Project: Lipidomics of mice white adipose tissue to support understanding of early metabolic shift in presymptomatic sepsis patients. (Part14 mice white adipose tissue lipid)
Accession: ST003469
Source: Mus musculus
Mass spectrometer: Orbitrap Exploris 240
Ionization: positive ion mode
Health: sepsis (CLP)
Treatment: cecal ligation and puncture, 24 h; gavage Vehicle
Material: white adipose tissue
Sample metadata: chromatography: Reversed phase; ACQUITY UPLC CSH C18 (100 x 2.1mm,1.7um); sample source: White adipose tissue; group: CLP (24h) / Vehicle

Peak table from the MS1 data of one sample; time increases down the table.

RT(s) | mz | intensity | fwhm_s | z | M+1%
1097 | 1207.130 | 2.7e6 | 4 | 1 | 85
1097 | 1156.023 | 1.4e6 | 4 | 1 | 67
1097 | 1179.096 | 7.5e5 | 5 | - | -
1097 | 1171.994 | 5.7e5 | 5 | 1 | 98
1097 | 1177.082 | 4.4e5 | 7 | 1 | 72
1099 | 1349.229 | 7.4e5 | 5 | 1 | 97
1099 | 1375.245 | 9.8e5 | 5 | 1 | 93
1099 | 1401.262 | 8.8e5 | 4 | 1 | 105
1100 | 1113.052 | 8.9e6 | 5 | 1 | 78
1100 | 1087.036 | 4.9e6 | 5 | 1 | 78
1100 | 1169.112 | 3.9e6 | 13 | 1 | 78
1100 | 1143.094 | 2.4e6 | 22 | - | -
1100 | 1118.008 | 1.7e6 | 5 | 1 | 75
1100 | 1091.992 | 8.8e5 | 5 | 1 | 89
1100 | 1133.979 | 6.6e5 | 5 | 1 | 73
1101 | 1139.068 | 5.6e6 | 4 | 1 | 83
1101 | 1195.130 | 2.1e6 | 5 | 1 | 93
1101 | 1144.023 | 9.3e5 | 5 | 1 | 99
1101 | 1225.140 | 6.6e5 | 5 | 1 | 73
1101 | 1199.127 | 6.0e5 | 5 | 1 | 93
1101 | 1159.994 | 4.6e5 | 4 | 1 | 79
1101 | 1255.184 | 4.5e5 | 5 | 1 | 84
1101 | 1281.202 | 4.4e5 | 5 | 1 | 75
1102 | 1165.083 | 4.5e5 | 5 | - | -
1103 | 1061.020 | 7.3e5 | 5 | 1 | 73
1105 | 1147.997 | 1.7e6 | 5 | 1 | 84
1105 | 1157.113 | 6.6e6 | 5 | 1 | 80
1105 | 1132.023 | 4.5e6 | 5 | 1 | 85
1105 | 1106.008 | 2.7e6 | 5 | 1 | 77
1105 | 1144.102 | 1.9e6 | 9 | 1 | 38
1105 | 1171.124 | 1.4e6 | 15 | - | -
1105 | 1121.981 | 9.6e5 | 5 | 1 | 82
1106 | 1209.146 | 5.0e6 | 4 | 1 | 83
1106 | 1158.038 | 2.7e6 | 5 | 1 | 76
1106 | 1174.011 | 9.3e5 | 5 | 1 | 81
1107 | 1399.312 | 5.5e6 | 3 | 1 | 118
1107 | 772.685 | 1.8e6 | 209 | - | -
1107 | 756.690 | 4.5e5 | 175 | - | -
1107 | 1377.261 | 2.6e6 | 5 | 1 | 97
1107 | 1075.036 | 2.3e6 | 5 | 1 | 79
1107 | 1403.273 | 2.0e6 | 4 | 1 | 121
1107 | 1179.099 | 1.7e6 | 4 | 1 | 83
1107 | 1351.246 | 1.4e6 | 4 | 1 | 92
1107 | 1459.339 | 6.8e5 | 4 | 1 | 104
1107 | 1235.162 | 5.2e5 | 4 | 1 | 88
1107 | 1325.228 | 4.8e5 | 4 | 1 | 92
1108 | 1433.323 | 9.3e5 | 5 | 1 | 93
1108 | 1382.207 | 4.3e5 | 4 | 1 | 105
1109 | 1141.083 | 2.9e6 | 5 | 1 | 90
1109 | 1115.067 | 2.2e6 | 5 | 1 | 83
1109 | 1197.144 | 1.5e6 | 12 | 1 | 78
1110 | 1167.098 | 9.2e5 | 5 | 1 | 81
1110 | 1172.132 | 8.2e5 | 10 | 1 | 46
1110 | 1146.039 | 5.8e5 | 5 | 1 | 92
1110 | 1120.023 | 4.4e5 | 5 | 1 | 77
1115 | 1155.099 | 6.7e6 | 4 | 1 | 88
1115 | 1129.083 | 5.3e6 | 5 | 1 | 86
1115 | 1211.161 | 2.8e6 | 5 | 1 | 94
1115 | 1185.145 | 2.4e6 | 5 | 1 | 79
1115 | 1160.054 | 1.4e6 | 4 | 1 | 77
1115 | 1134.039 | 1.1e6 | 5 | 1 | 84
1115 | 1176.028 | 5.3e5 | 5 | 1 | 81
1115 | 1181.114 | 2.2e6 | 4 | 1 | 83
1115 | 1405.292 | 1.5e6 | 5 | 1 | 110
1115 | 1237.177 | 8.2e5 | 4 | 1 | 91
1115 | 1461.355 | 6.2e5 | 5 | 1 | 98
1116 | 1379.276 | 2.1e6 | 4 | 1 | 108
1116 | 1435.338 | 1.0e6 | 4 | 1 | 91
1116 | 1353.261 | 9.3e5 | 5 | 1 | 93
1116 | 1409.321 | 5.4e5 | 5 | 1 | 73
1116 | 1431.308 | 5.0e5 | 4 | 1 | 101
1116 | 1384.227 | 4.4e5 | 5 | 1 | 104
1117 | 1103.067 | 6.8e5 | 4 | 1 | 77
1118 | 1467.375 | 9.9e5 | 5 | 1 | 123
1119 | 1169.113 | 6.2e5 | 5 | 1 | 91
1119 | 1143.097 | 5.8e5 | 5 | 1 | 83
1123 | 1183.130 | 1.1e6 | 5 | 1 | 90
1123 | 1157.114 | 1.0e6 | 5 | 1 | 92
1123 | 1381.292 | 8.3e5 | 5 | 1 | 90
1123 | 1433.324 | 4.8e5 | 5 | 1 | 92
1124 | 1407.308 | 9.5e5 | 5 | 1 | 98
1124 | 1213.176 | 5.7e5 | 5 | 1 | 72
1124 | 1239.192 | 4.7e5 | 5 | 1 | 96
1125 | 850.784 | 2.5e6 | 3 | 1 | 49
1125 | 849.774 | 1.8e6 | 3 | - | -
1125 | 879.817 | 8.6e5 | 3 | - | -
1157 | 202.078 | 4.7e6 | 3 | 1 | 7
1157 | 203.086 | 1.2e6 | 3 | - | -
1157 | 752.560 | 5.6e5 | 3 | - | -
1205 | 900.801 | 6.6e6 | 3 | 1 | 59
1205 | 874.785 | 6.2e6 | 3 | 1 | 57
1205 | 898.785 | 4.9e6 | 3 | 1 | 61
1205 | 872.770 | 3.8e6 | 3 | 1 | 61
1205 | 954.848 | 2.0e6 | 3 | 1 | 73
1205 | 929.836 | 1.7e6 | 3 | - | -
1205 | 848.770 | 1.6e6 | 3 | 1 | 63
1205 | 896.771 | 1.6e6 | 3 | 1 | 67
1205 | 926.817 | 1.1e6 | 3 | - | -
1205 | 846.754 | 1.0e6 | 3 | 1 | 57
1205 | 942.847 | 1.0e6 | 3 | - | -
